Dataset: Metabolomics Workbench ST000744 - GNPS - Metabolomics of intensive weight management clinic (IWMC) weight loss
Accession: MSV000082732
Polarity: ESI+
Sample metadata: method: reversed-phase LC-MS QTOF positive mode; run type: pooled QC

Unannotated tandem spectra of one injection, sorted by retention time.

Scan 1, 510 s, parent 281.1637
    122.0325;4
    123.0340;3
    149.0222;54
    150.0261;86
    151.0279;100
    206.0877;7
    207.0919;16
    281.1656;17

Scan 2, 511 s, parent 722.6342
    59.0612;19
    60.0669;4
    203.1833;4
    319.2179;5
    369.3509;100
    607.5510;5
    631.6261;8
    663.4556;17
    669.5602;9
    687.5661;8
    704.5836;4
    705.4856;19
    705.5231;7

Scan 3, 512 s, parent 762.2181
    184.0740;10
    281.0413;1
    281.0562;1
    282.0578;1
    283.0481;4
    284.0515;3
    285.0489;1
    341.0148;2
    343.0106;1
    355.0716;1
    357.0743;1
    359.0815;1
    417.0350;2
    419.0235;1
    430.0926;1
    431.0749;2
    433.0887;3
    505.0965;2
    505.1138;1
    507.1089;4
    702.5731;1
    762.2167;100

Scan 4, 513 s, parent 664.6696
    59.0619;10
    278.2826;2
    279.2868;4
    280.2924;1
    383.1491;1
    384.1471;1
    439.2069;2
    440.2077;3
    495.2669;4
    496.2719;8
    551.3268;2
    552.3334;11
    606.6198;2
    608.3975;15
    628.6298;3
    629.5430;3
    644.6409;1
    646.6436;22
    647.5445;2
    647.6747;1
    662.5425;1
    664.6727;100

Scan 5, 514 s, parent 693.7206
    88.1126;22
    301.1414;4
    302.1448;6
    303.1438;2
    337.2721;4
    338.2740;2
    339.2927;1
    394.3440;2
    395.3464;2
    396.3546;3
    413.2673;7
    414.2734;16
    415.2742;12
    579.5208;2
    588.6177;2
    606.6229;10
    630.6166;4
    658.5750;9
    658.6018;7
    676.5748;3
    676.6285;2
    693.7225;100

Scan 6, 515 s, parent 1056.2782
    223.0663;1
    266.9990;1
    281.0520;3
    297.0831;1
    341.0177;3
    355.0710;11
    371.1006;12
    415.0347;1
    429.0903;6
    445.1188;8
    503.1083;1
    519.1400;2
    1052.8723;1
    1056.2794;100

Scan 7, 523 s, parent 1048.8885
    413.2668;16
    658.6114;100
    1048.8853;67

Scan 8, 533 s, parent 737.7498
    88.1129;26
    264.2680;3
    614.6240;1
    632.6328;21
    650.6443;9
    737.7496;100

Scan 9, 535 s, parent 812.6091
    184.0741;11
    185.0751;1
    627.5330;2
    672.6306;2
    694.3513;1
    709.3863;2
    710.3870;14
    711.3720;1
    752.5963;1
    810.0208;1
    812.6181;100

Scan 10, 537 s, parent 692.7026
    59.0616;7
    301.1410;10
    302.1493;7
    413.2660;20
    414.2700;34
    634.6525;2
    674.6543;2
    692.7032;100

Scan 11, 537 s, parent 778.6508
    116.1409;4
    221.0483;12
    237.0401;5
    461.2856;6
    467.4147;5
    473.3303;18
    491.3362;4
    549.4918;10
    575.5100;13
    577.5311;11
    710.3803;4
    725.6166;4
    743.6277;100
    743.7319;9
    760.4844;3
    761.6199;4
    761.6504;8

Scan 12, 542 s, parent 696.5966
    293.2134;9
    311.2214;8
    328.3195;7
    346.3396;5
    368.3952;5
    369.3520;100
    370.3360;5
    397.3318;11
    397.3651;6
    409.3361;7
    411.3549;5
    423.3542;8
    495.4435;9
    523.4595;5
    537.4838;6
    577.5032;5
    581.5436;81
    591.5341;8
    634.6475;5
    660.6600;18
    661.6007;17
    678.6738;99

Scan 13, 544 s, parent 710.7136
    59.0630;6
    88.1121;5
    183.1730;1
    411.3494;18
    437.3682;11
    439.3764;20
    451.3855;2
    465.3957;18
    467.4090;11
    493.4206;45
    495.4352;2
    521.4535;25
    549.4747;1
    549.4980;3
    623.6470;3
    675.5657;2
    675.6256;3
    693.6004;2
    710.7120;100

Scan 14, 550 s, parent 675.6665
    360.3524;26
    640.6282;100
    658.6392;4
    675.6658;12

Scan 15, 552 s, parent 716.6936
    59.0624;16
    716.6915;100

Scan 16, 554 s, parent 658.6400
    360.3514;16
    640.6270;100
    658.6454;23

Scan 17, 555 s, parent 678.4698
    264.2662;9
    292.2983;14
    361.3535;5
    362.3560;6
    641.6290;6
    642.6416;14
    643.6375;100
    660.6642;75
    661.6531;3
    678.4790;4

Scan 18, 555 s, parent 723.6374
    59.0623;8
    88.1121;16
    268.3040;1
    339.2850;3
    340.2917;1
    423.3915;2
    439.2077;1
    495.2602;3
    495.2825;1
    551.3323;5
    578.5379;2
    607.3885;7
    608.5879;1
    636.6622;8
    636.6890;1
    663.4477;31
    664.4836;1
    665.6591;3
    688.6235;3
    688.6455;2
    706.5076;3
    723.6336;100

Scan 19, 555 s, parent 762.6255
    184.0740;6
    463.3797;22
    465.3938;46
    467.4063;8
    489.3902;6
    491.4098;26
    493.4242;4
    517.4213;12
    519.4327;8
    545.4578;17
    547.4700;16
    573.4852;15
    575.5081;7
    578.5214;3
    579.5256;4
    601.5201;21
    680.6201;100
    702.6002;7
    745.6266;9

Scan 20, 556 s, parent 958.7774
    301.1394;27
    605.5491;5
    680.6177;100

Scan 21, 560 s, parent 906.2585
    147.0647;1
    207.0311;1
    221.0846;3
    267.0000;1
    281.0518;3
    295.1016;1
    341.0189;4
    355.0704;9
    400.9836;1
    415.0357;1
    429.0896;14
    503.1099;1
    651.1443;1
    889.2391;1
    906.2610;100

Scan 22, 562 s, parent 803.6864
    413.2661;100
    785.7479;5
    803.6880;57

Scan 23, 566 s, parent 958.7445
    88.1134;3
    301.1337;1
    337.2717;1
    599.5153;1
    605.5500;4
    613.4787;3
    613.4979;1
    623.5084;2
    637.4881;3
    647.5082;19
    649.5215;15
    663.4557;4
    671.5024;1
    671.5315;1
    680.6074;1
    680.6410;1
    898.6320;1
    923.7188;1
    941.6373;1
    941.7304;8
    941.7977;2
    958.7534;100

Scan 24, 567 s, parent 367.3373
    88.1124;100
    89.1158;35
    322.3101;5
    367.3373;15

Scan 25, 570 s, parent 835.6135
    88.1104;2
    184.0729;1
    536.4520;1
    547.4690;1
    547.4864;2
    548.4784;6
    549.4921;2
    550.4901;3
    575.5081;9
    576.5084;27
    578.5240;1
    603.5354;5
    603.5585;2
    604.5371;16
    652.6100;2
    776.5554;2
    776.5851;3
    776.6156;1
    818.6925;2
    818.7148;1
    818.7482;1
    835.6227;100

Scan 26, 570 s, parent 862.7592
    313.2783;4
    549.5058;6
    551.4991;13
    565.4742;4
    575.5078;10
    577.5208;29
    589.4803;14
    589.5027;7
    599.4928;5
    603.5428;13
    623.5153;5
    761.6071;4
    780.5519;4
    780.5779;7
    827.6289;4
    827.7100;4
    827.7378;4
    845.6632;4
    845.6954;5
    845.7203;7
    845.7556;4
    862.7507;100

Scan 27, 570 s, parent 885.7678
    573.4871;25
    574.4926;48
    575.5024;51
    576.5082;100
    601.5177;3
    602.5234;4
    612.4705;4
    850.6991;3
    868.7092;45

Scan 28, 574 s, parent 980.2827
    147.0646;1
    207.0319;1
    221.0843;3
    281.0510;7
    295.1035;1
    341.0185;4
    355.0704;8
    369.1212;1
    415.0349;2
    429.0901;12
    503.1084;10
    963.2548;2
    980.2814;100

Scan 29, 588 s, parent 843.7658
    521.4553;57
    522.4604;82
    543.4396;12
    544.4446;25
    545.4546;20
    546.4611;42
    547.4700;27
    548.4746;51
    549.4868;30
    550.4905;50
    569.4523;22
    570.4597;43
    571.4695;23
    572.4738;50
    574.4897;23
    575.4991;22
    576.5056;44
    597.4894;15
    598.4920;36
    600.5062;26
    602.5216;28
    826.7003;100

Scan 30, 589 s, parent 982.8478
    88.1127;5
    649.5223;4
    823.6615;3
    824.6895;3
    897.7155;9
    899.7175;7
    900.7086;100
    924.7172;31

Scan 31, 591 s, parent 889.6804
    88.1129;14
    89.1159;2
    573.4863;2
    574.4910;3
    575.5016;8
    576.5018;16
    577.5171;4
    578.5198;8
    590.4853;3
    601.5178;19
    602.5220;44
    603.5319;5
    604.5376;12
    823.6847;3
    872.7428;7
    889.6695;100

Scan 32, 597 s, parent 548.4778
    71.0833;1
    88.1101;1
    236.2403;4
    264.2676;22
    282.2773;3
    475.4057;8
    475.4439;3
    518.5125;1
    531.2745;3
    531.3555;6
    531.3967;6
    548.4777;100

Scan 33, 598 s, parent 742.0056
    576.8524;1
    577.8489;24
    659.9279;10
    742.0086;100

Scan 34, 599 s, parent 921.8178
    287.2355;8
    337.2727;12
    339.2897;11
    573.4863;14
    574.4901;22
    575.5047;16
    576.5052;27
    599.5032;54
    600.5065;94
    601.5185;54
    602.5215;97
    621.4856;18
    622.4907;41
    623.5028;29
    624.5062;62
    625.5177;14
    626.5206;29
    648.5057;16
    650.5212;10
    886.7330;10
    904.7468;100
    918.8224;9

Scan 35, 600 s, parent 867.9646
    88.1131;17
    521.4447;26
    522.4572;20
    523.4700;100
    549.4973;29
    550.4937;21
    551.4847;31
    563.7872;37
    563.8196;30
    564.8160;23
    565.8072;35
    573.4847;18
    575.4860;23
    577.4921;25
    578.5413;27
    579.5253;67
    580.5303;76
    595.4693;32
    601.5169;24
    611.8682;24
    851.6915;40
    865.9809;17

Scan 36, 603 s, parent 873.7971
    314.2771;4
    549.4896;5
    550.4930;17
    551.4935;30
    552.4974;21
    573.4838;23
    574.4903;42
    575.4987;48
    576.5051;88
    577.5106;43
    578.5162;39
    579.5211;9
    580.5276;7
    598.4909;16
    599.4980;46
    600.5027;53
    601.5131;22
    602.5187;31
    603.5251;5
    604.5355;7
    838.7341;11
    856.7398;100

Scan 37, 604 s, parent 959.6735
    610.4983;3
    614.5274;6
    638.5353;3
    825.6849;7
    877.7169;14
    901.7194;100
    941.8519;6
    941.8766;4

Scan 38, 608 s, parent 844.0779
    266.2784;6
    339.2786;7
    543.4338;21
    547.4661;23
    547.4917;10
    549.4760;21
    549.5037;7
    571.4731;48
    573.4859;60
    575.5137;22
    577.5161;100
    577.5593;17
    599.4866;12
    599.5092;21
    601.4999;10
    601.5363;7
    825.6846;30
    826.7383;11
    826.8125;14
    827.6965;17
    827.7076;6
    827.7399;9

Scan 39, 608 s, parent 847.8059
    237.2206;3
    263.2365;8
    264.2404;4
    313.2734;4
    547.4712;50
    548.4744;69
    549.4857;77
    550.4888;100
    551.5034;6
    552.5093;9
    573.4865;68
    574.4896;98
    575.5013;64
    576.5043;90
    577.5190;6
    578.5211;11
    601.5184;39
    602.5216;71
    604.5368;6
    812.7203;11
    830.7312;54
    845.0560;8

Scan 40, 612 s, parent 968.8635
    88.1126;27
    575.5022;1
    599.5051;1
    968.8629;100

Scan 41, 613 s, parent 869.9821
    233.1889;35
    264.2650;19
    265.2717;32
    266.2753;19
    551.5032;44
    552.5121;21
    571.4763;37
    573.4893;100
    574.4970;37
    575.5005;59
    579.5192;27
    587.5776;23
    597.4846;67
    597.5120;23
    599.4872;32
    599.5139;52
    601.5449;18
    603.5482;28
    782.5734;39
    852.7471;21
    853.7434;30
    855.7664;33

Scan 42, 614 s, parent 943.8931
    88.1127;100
    89.1149;11
    631.5686;4
    632.5688;7
    877.7298;4
    926.7870;6
    940.8401;3

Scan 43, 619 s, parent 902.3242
    340.2908;4
    577.5128;6
    578.5164;16
    579.5263;31
    580.5269;33
    581.5323;11
    597.8649;14
    600.5085;6
    601.5153;46
    602.5192;100
    603.5266;73
    604.5364;50
    605.5403;27
    613.8912;8
    626.5174;4
    627.5244;12
    628.5289;11
    629.5389;6
    866.7739;4
    884.7742;16
    885.7795;22
    902.3257;30

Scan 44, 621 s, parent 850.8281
    549.4888;17
    550.4928;45
    551.4979;60
    552.5073;51
    553.5108;52
    575.5043;32
    576.5079;89
    577.5104;100
    578.5237;32
    579.5265;36
    604.5411;7
    605.5426;12
    833.7514;9
    848.0599;3

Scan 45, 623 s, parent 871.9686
    184.0739;7
    237.2484;7
    261.2196;9
    263.2481;10
    313.2801;6
    549.4802;10
    551.4979;20
    551.5343;10
    573.4850;39
    573.5115;8
    574.4974;39
    575.4995;100
    577.5161;28
    598.4926;39
    599.4904;43
    599.5235;23
    600.5183;17
    601.5131;14
    613.6164;5
    854.7249;22
    855.7144;9
    855.7556;9

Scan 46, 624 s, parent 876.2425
    263.2362;5
    575.5013;58
    576.5044;89
    577.5134;61
    578.5190;82
    579.5247;21
    601.5167;57
    602.5202;100
    603.5259;29
    604.5356;13
    840.7502;4
    858.7622;21
    859.7652;7

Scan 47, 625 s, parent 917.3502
    611.8802;17
    612.8849;87
    613.8921;65
    614.8964;10
    917.3458;100

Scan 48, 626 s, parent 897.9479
    264.2716;65
    265.2748;40
    552.5146;35
    575.4952;100
    576.5107;79
    577.5154;100
    598.4885;47
    599.4962;85
    599.5200;41
    600.5002;83
    600.5237;58
    600.6075;37
    601.5070;44
    601.5193;49
    615.6266;44
    616.6292;73
    623.5435;40
    624.4969;29
    625.5220;60
    880.7275;95
    880.7615;100
    894.9297;35

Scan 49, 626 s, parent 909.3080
    577.5308;15
    601.5129;13
    603.5213;26
    604.8308;86
    605.5258;15
    605.8077;19
    605.8406;100
    606.8465;87
    607.8572;83
    608.8520;79
    609.8622;48
    610.8610;16
    610.8970;21
    611.8795;21
    612.8934;16
    625.5156;16
    626.5139;18
    626.6234;14
    627.5319;84
    891.7661;22
    891.8193;21
    905.7622;86

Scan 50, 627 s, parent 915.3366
    609.8658;3
    610.8741;32
    611.8799;35
    612.8852;21
    613.8919;8
    896.8682;1
    915.3346;100

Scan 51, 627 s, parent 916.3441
    610.8697;4
    611.8788;44
    612.8854;40
    613.8900;16
    614.8910;2
    916.3398;100

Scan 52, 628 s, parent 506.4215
    74.0960;3
    88.1128;13
    116.1423;100
    506.4244;21

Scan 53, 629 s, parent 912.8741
    203.1783;5
    264.2690;11
    269.2248;6
    287.2371;11
    339.2876;4
    565.5199;20
    589.5134;6
    591.5353;99
    599.5044;8
    610.8720;4
    611.5033;11
    613.5215;25
    614.6276;15
    615.5304;8
    625.5242;23
    627.5372;9
    630.6171;12
    632.6369;18
    639.5343;9
    830.7234;6
    894.8605;100
    895.7807;26

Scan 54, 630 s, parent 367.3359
    88.1128;100
    89.1159;33
    145.1023;6
    159.1172;4
    161.1362;4
    173.1310;3
    185.1316;3
    227.1764;4
    255.2104;4
    280.0914;3
    322.3117;7
    367.3367;79

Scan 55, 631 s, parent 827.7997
    525.4778;6
    526.4781;4
    551.5060;16
    552.5063;53
    553.5087;100
    554.5119;88
    581.5491;4
    582.5385;4

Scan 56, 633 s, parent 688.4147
    369.3555;100
    653.4578;9

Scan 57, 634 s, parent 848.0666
    547.4658;17
    548.4765;18
    549.4525;6
    549.4890;56
    549.5092;6
    550.4825;24
    550.5043;8
    550.5308;8
    551.4987;20
    551.5223;6
    573.4800;25
    574.4854;11
    575.4699;6
    575.5040;100
    576.4969;6
    576.5142;6
    577.5298;25
    601.5118;6
    830.7523;19
    830.8226;5
    830.8492;7
    831.7522;14

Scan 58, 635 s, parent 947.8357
    88.1133;100
    89.1166;10

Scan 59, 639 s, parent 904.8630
    575.4988;8
    577.5148;4
    578.5219;4
    579.5256;5
    601.5190;11
    602.5222;40
    603.5281;65
    604.5385;81
    605.5426;100
    606.5541;36
    607.5551;42
    630.5487;9
    631.5600;15
    869.7889;3
    887.7985;20
    901.9355;3

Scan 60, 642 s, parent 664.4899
    369.3519;100
    440.1838;5
    440.2045;9
    495.2618;8
    496.2762;28
    552.3136;4
    552.3547;16
    608.3865;14
    629.5405;11
    647.5525;10

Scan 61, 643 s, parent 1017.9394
    369.3509;36
    649.5914;2
    959.8116;3
    1017.9377;100

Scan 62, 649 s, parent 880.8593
    551.5018;14
    577.5211;20
    578.5229;65
    579.5286;87
    580.5380;68
    581.5424;70
    605.5518;19
    606.5563;56
    607.5590;100
    863.8034;4

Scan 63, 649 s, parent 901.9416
    576.5087;3
    577.5174;6
    578.5045;4
    578.5353;4
    580.5433;6
    600.5004;6
    601.5196;50
    602.5228;100
    602.6261;5
    603.5352;36
    604.5390;49
    604.6414;3
    605.5359;4
    606.5833;4
    627.5189;3
    628.5219;7
    884.7828;22
    884.8817;7
